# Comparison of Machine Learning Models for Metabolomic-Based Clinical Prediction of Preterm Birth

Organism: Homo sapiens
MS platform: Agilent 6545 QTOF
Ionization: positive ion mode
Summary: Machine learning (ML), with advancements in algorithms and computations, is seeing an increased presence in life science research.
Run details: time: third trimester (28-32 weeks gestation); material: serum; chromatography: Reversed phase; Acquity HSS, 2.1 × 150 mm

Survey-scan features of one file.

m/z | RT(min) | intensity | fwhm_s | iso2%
454.291 | 9.82 | 3.3e3 | 4 | -
553.871 | 9.82 | 2.3e3 | 12 | -
363.176 | 9.82 | 1.3e3 | 4 | -
149.023 | 9.82 | 1.0e3 | 4 | -
415.287 | 9.82 | 9.5e2 | 11 | -
532.360 | 9.82 | 1.8e3 | 14 | -
327.192 | 9.82 | 8.9e2 | 10 | -
113.963 | 9.82 | 7.8e2 | 18 | -
395.751 | 9.83 | 1.4e3 | 12 | -
132.003 | 9.83 | 1.1e3 | 20 | -
767.511 | 9.84 | 3.8e3 | 11 | 10
158.962 | 9.84 | 3.8e3 | 20 | -
202.590 | 9.84 | 2.1e3 | 3 | -
307.186 | 9.84 | 8.5e2 | 3 | -
391.162 | 9.84 | 2.6e3 | 3 | -
437.192 | 9.84 | 2.1e3 | 4 | -
556.850 | 9.84 | 1.4e3 | 12 | -
147.030 | 9.84 | 7.9e2 | 18 | -
531.858 | 9.85 | 3.1e3 | 13 | -
392.772 | 9.85 | 1.2e3 | 10 | -
534.336 | 9.85 | 4.1e3 | 12 | -
379.207 | 9.85 | 1.4e3 | 3 | -
270.315 | 9.85 | 9.1e2 | 15 | -
342.335 | 9.85 | 7.5e2 | 5 | -
315.230 | 9.85 | 7.3e2 | 5 | -
395.250 | 9.86 | 3.5e3 | 11 | -
311.197 | 9.86 | 1.8e3 | 4 | -
263.197 | 9.86 | 7.9e2 | 7 | -
673.422 | 9.86 | 7.5e2 | 12 | -
762.555 | 9.86 | 1.7e3 | 11 | -
508.337 | 9.88 | 2.0e3 | 5 | -
586.307 | 9.88 | 2.0e3 | 4 | -
297.146 | 9.88 | 1.7e3 | 4 | -
530.320 | 9.88 | 1.4e3 | 4 | -
296.146 | 9.88 | 8.4e2 | 5 | -
603.296 | 9.88 | 1.2e3 | 3 | -
240.098 | 9.88 | 1.1e3 | 4 | -
184.073 | 9.88 | 7.6e2 | 4 | -
140.068 | 9.89 | 3.9e3 | 10 | -
515.312 | 9.89 | 1.3e3 | 3 | -
